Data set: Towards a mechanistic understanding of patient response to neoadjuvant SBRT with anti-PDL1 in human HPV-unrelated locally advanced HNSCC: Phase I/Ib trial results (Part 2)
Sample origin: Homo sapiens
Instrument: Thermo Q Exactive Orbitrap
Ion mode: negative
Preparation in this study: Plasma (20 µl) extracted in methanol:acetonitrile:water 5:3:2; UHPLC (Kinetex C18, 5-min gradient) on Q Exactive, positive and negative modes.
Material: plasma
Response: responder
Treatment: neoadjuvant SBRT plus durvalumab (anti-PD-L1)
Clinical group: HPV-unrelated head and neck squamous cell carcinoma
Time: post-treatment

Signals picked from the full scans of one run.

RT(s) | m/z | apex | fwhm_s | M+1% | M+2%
36 | 273.073 | 2.2e6 | 2 | 10 | -
36 | 157.097 | 2.1e6 | 3 | 7 | -
36 | 158.045 | 1.2e6 | 3 | - | -
36 | 951.158 | 1.2e6 | 3 | 27 | 14
36 | 100.039 | 8.5e5 | 3 | - | -
36 | 100.998 | 7.9e5 | 2 | - | -
36 | 159.113 | 7.4e5 | 3 | - | -
36 | 171.076 | 6.3e5 | 2 | - | -
36 | 330.095 | 5.0e5 | 2 | - | -
36 | 203.103 | 5.0e5 | 3 | - | -
36 | 305.098 | 4.9e5 | 2 | - | -
36 | 350.002 | 4.3e5 | 2 | - | -
36 | 351.998 | 4.0e5 | 4 | - | -
36 | 290.673 | 3.8e5 | 2 | - | -
36 | 69.008 | 3.4e5 | 2 | - | -
36 | 217.082 | 3.2e5 | 3 | - | -
36 | 189.087 | 3.2e5 | 3 | - | -
36 | 246.085 | 3.2e5 | 3 | - | -
36 | 212.958 | 3.2e5 | 2 | - | -
36 | 897.232 | 3.1e5 | 3 | 60 | -
36 | 74.023 | 3.1e5 | 2 | - | -
36 | 290.100 | 3.1e5 | 2 | - | -
36 | 129.065 | 2.9e5 | 3 | - | -
36 | 228.075 | 2.8e5 | 2 | - | -
36 | 477.076 | 2.3e5 | 1 | - | -
36 | 283.043 | 2.0e5 | 2 | - | -
36 | 94.039 | 2.0e5 | 3 | - | -
36 | 164.010 | 4.4e8 | 2 | 11 | -
36 | 145.037 | 1.5e8 | 3 | - | -
36 | 329.030 | 8.0e7 | 2 | 10 | 1
36 | 156.022 | 5.1e7 | 2 | 16 | -
36 | 191.019 | 4.6e7 | 2 | 6 | 1
36 | 123.042 | 4.5e7 | 3 | 1 | -
36 | 313.053 | 4.1e7 | 2 | 19 | 11
36 | 96.959 | 2.4e7 | 2 | - | -
36 | 389.050 | 2.0e7 | 2 | 10 | 4
36 | 145.538 | 1.7e7 | 3 | 2 | -
36 | 166.007 | 1.1e7 | 2 | 2 | 7
36 | 284.033 | 9.2e6 | 2 | 9 | -
36 | 233.077 | 8.4e6 | 2 | 8 | -
36 | 261.073 | 7.7e6 | 3 | 9 | -
36 | 157.020 | 7.2e6 | 2 | 10 | -
36 | 621.120 | 5.8e6 | 3 | 25 | 8
36 | 123.543 | 4.6e6 | 3 | - | -
36 | 172.997 | 3.9e6 | 5 | - | -
36 | 247.093 | 3.5e6 | 2 | 9 | -
36 | 114.055 | 3.0e6 | 3 | 5 | -
36 | 165.008 | 2.6e6 | 2 | 31 | -
36 | 201.087 | 2.3e6 | 3 | 13 | -
36 | 190.035 | 2.1e6 | 2 | - | -
36 | 174.040 | 1.9e6 | 3 | - | -
36 | 329.532 | 1.9e6 | 2 | - | -
36 | 289.068 | 1.9e6 | 2 | 8 | -
36 | 116.034 | 1.8e6 | 3 | - | -
36 | 333.023 | 1.6e6 | 2 | 10 | -
36 | 112.936 | 1.5e6 | 2 | - | -
36 | 173.995 | 1.5e6 | 5 | 14 | -
36 | 268.055 | 1.4e6 | 2 | - | -
36 | 111.007 | 1.2e6 | 2 | 8 | -
36 | 166.509 | 1.1e6 | 1 | 20 | -
36 | 98.954 | 1.0e6 | 2 | - | -
36 | 352.997 | 9.0e5 | 2 | - | -
36 | 254.993 | 7.9e5 | 2 | - | -
36 | 257.021 | 7.3e5 | 2 | - | -
36 | 405.028 | 7.2e5 | 2 | - | -
36 | 935.181 | 7.1e5 | 3 | 55 | 22
36 | 75.007 | 6.0e5 | 3 | - | -
36 | 258.016 | 5.8e5 | 5 | - | -
36 | 238.833 | 5.4e5 | 3 | - | -
36 | 228.990 | 5.3e5 | 2 | - | -
36 | 183.516 | 5.3e5 | 2 | - | -
36 | 245.077 | 4.7e5 | 2 | - | -
36 | 184.984 | 4.4e5 | 1 | - | -
36 | 256.001 | 4.4e5 | 2 | - | -
36 | 302.005 | 4.0e5 | 2 | - | -
36 | 173.499 | 4.0e5 | 5 | - | -
36 | 240.043 | 3.7e5 | 2 | - | -
36 | 85.028 | 3.6e5 | 3 | - | -
36 | 353.010 | 3.4e5 | 5 | - | -
36 | 269.009 | 3.3e5 | 2 | - | -
36 | 283.025 | 3.2e5 | 3 | - | -
36 | 354.993 | 2.9e5 | 2 | - | -
36 | 291.498 | 2.9e5 | 2 | - | -
36 | 202.003 | 2.7e5 | 2 | - | -
36 | 175.994 | 2.6e5 | 3 | - | -
36 | 271.024 | 2.6e5 | 2 | - | -
36 | 91.029 | 2.6e5 | 2 | - | -
36 | 240.990 | 2.6e5 | 2 | - | -
36 | 256.014 | 2.5e5 | 2 | - | -
36 | 212.065 | 2.4e5 | 2 | - | -
36 | 197.000 | 2.4e5 | 2 | - | -
36 | 130.031 | 2.3e5 | 3 | - | -
36 | 116.536 | 2.3e5 | 3 | - | -
36 | 353.995 | 2.2e5 | 4 | - | -
36 | 260.011 | 2.1e5 | 5 | - | -
36 | 185.971 | 2.1e5 | 2 | - | -
36 | 217.015 | 2.1e5 | 2 | - | -
36 | 172.024 | 2.0e5 | 3 | - | -
36 | 215.067 | 1.1e7 | 3 | 9 | -
36 | 659.067 | 2.0e6 | 2 | 19 | -
36 | 164.509 | 1.8e6 | 3 | - | -
36 | 173.008 | 1.0e6 | 3 | - | -
36 | 643.089 | 9.8e5 | 2 | 34 | 29
36 | 133.013 | 9.1e5 | 2 | - | -
36 | 494.049 | 6.8e5 | 2 | - | -
36 | 486.059 | 6.3e5 | 2 | 39 | -
36 | 426.996 | 3.6e5 | 2 | - | -
36 | 72.992 | 3.6e5 | 4 | - | -
36 | 327.015 | 3.0e5 | 2 | - | -
36 | 487.060 | 2.4e5 | 1 | - | -
36 | 288.026 | 2.2e5 | 2 | - | -
37 | 129.018 | 5.0e5 | 2 | - | -
37 | 147.029 | 2.7e5 | 3 | - | -
37 | 563.115 | 2.5e5 | 2 | - | -
37 | 134.893 | 2.5e6 | 1 | - | -
37 | 427.008 | 1.7e6 | 1 | - | -
37 | 196.842 | 7.0e5 | 2 | - | -
37 | 136.890 | 6.8e5 | 1 | - | -
37 | 198.839 | 4.4e5 | 2 | - | -
37 | 153.867 | 2.4e5 | 1 | - | -
38 | 96.968 | 2.1e7 | 1 | - | -
38 | 146.045 | 6.7e6 | 1 | 4 | -
38 | 132.029 | 5.3e6 | 2 | 4 | -
38 | 132.945 | 4.2e6 | 2 | - | -
38 | 313.065 | 3.8e6 | 1 | - | -
38 | 78.957 | 2.9e6 | 2 | - | -
38 | 351.012 | 2.7e6 | 1 | - | -
38 | 135.029 | 1.9e6 | 1 | - | -
38 | 134.942 | 1.6e6 | 2 | - | -
38 | 195.050 | 1.3e6 | 1 | - | -
38 | 175.071 | 1.1e6 | 1 | - | -
38 | 165.039 | 8.9e5 | 1 | - | -
38 | 274.105 | 8.6e5 | 2 | - | -
38 | 296.038 | 7.6e5 | 1 | - | -
38 | 191.055 | 7.4e5 | 1 | - | -
38 | 203.067 | 7.0e5 | 1 | - | -
38 | 335.035 | 6.8e5 | 1 | - | -
38 | 199.969 | 5.0e5 | 2 | - | -
38 | 157.061 | 4.9e5 | 1 | - | -
38 | 368.984 | 4.7e5 | 1 | - | -
38 | 117.018 | 3.7e5 | 2 | - | -
38 | 193.034 | 3.2e5 | 1 | - | -
38 | 255.060 | 2.3e5 | 2 | - | -
38 | 369.982 | 2.3e5 | 2 | - | -
38 | 112.039 | 2.2e5 | 1 | - | -
38 | 185.056 | 2.1e5 | 2 | - | -
38 | 98.972 | 1.8e5 | 1 | - | -
38 | 154.927 | 1.6e6 | 1 | - | -
38 | 239.016 | 7.3e5 | 3 | - | -
38 | 130.888 | 6.9e5 | 1 | - | -
38 | 212.886 | 6.5e5 | 1 | - | -
38 | 128.891 | 6.5e5 | 1 | - | -
38 | 268.801 | 1.2e7 | 1 | - | -
38 | 270.798 | 7.8e6 | 1 | - | -
38 | 266.804 | 7.5e6 | 1 | - | -
38 | 150.885 | 5.7e6 | 1 | - | -
38 | 152.883 | 5.5e6 | 1 | - | -
38 | 210.842 | 3.5e6 | 1 | - | -
38 | 284.775 | 3.2e6 | 1 | - | -
38 | 326.759 | 2.8e6 | 1 | - | -
38 | 208.845 | 2.8e6 | 1 | - | -
38 | 328.756 | 2.3e6 | 1 | - | -
38 | 282.778 | 1.8e6 | 1 | - | -
38 | 212.839 | 1.8e6 | 1 | - | -
38 | 154.880 | 1.7e6 | 1 | - | -
38 | 379.971 | 3.1e5 | 2 | - | -
38 | 234.868 | 2.5e5 | 1 | - | -
38 | 187.876 | 1.9e5 | 2 | - | -
39 | 92.926 | 5.3e7 | 2 | - | -
39 | 94.924 | 3.6e7 | 2 | - | -
39 | 343.995 | 1.1e7 | 2 | 11 | 2
39 | 96.921 | 6.3e6 | 2 | - | -
39 | 288.778 | 3.6e6 | 2 | - | -
39 | 108.901 | 2.9e6 | 1 | - | -
39 | 286.772 | 2.0e6 | 1 | - | -
39 | 110.898 | 1.8e6 | 1 | - | -
39 | 290.775 | 1.1e6 | 2 | - | -
39 | 341.999 | 6.4e5 | 2 | - | -
39 | 226.816 | 5.6e5 | 1 | - | -
39 | 401.953 | 2.1e5 | 1 | - | -
39 | 89.023 | 1.1e8 | 2 | 3 | 1
39 | 146.982 | 1.7e7 | 1 | - | -
39 | 102.955 | 8.6e6 | 2 | - | -
39 | 148.979 | 5.4e6 | 1 | - | -
39 | 104.952 | 3.1e6 | 2 | - | -
39 | 128.034 | 2.4e6 | 2 | 5 | -
39 | 80.915 | 1.0e6 | 1 | - | -
39 | 78.917 | 9.4e5 | 1 | - | -
39 | 256.934 | 7.2e5 | 1 | - | -
39 | 314.893 | 7.1e5 | 1 | - | -
39 | 300.877 | 6.9e5 | 1 | - | -
39 | 316.890 | 6.7e5 | 1 | - | -
39 | 242.918 | 5.4e5 | 1 | - | -
39 | 218.873 | 5.4e5 | 1 | - | -
39 | 174.930 | 4.4e5 | 1 | - | -
39 | 205.017 | 3.3e5 | 1 | - | -
39 | 228.902 | 2.7e5 | 1 | - | -
39 | 161.993 | 2.4e5 | 1 | - | -
39 | 103.951 | 2.3e5 | 2 | - | -
39 | 116.971 | 1.4e7 | 2 | 2 | 35
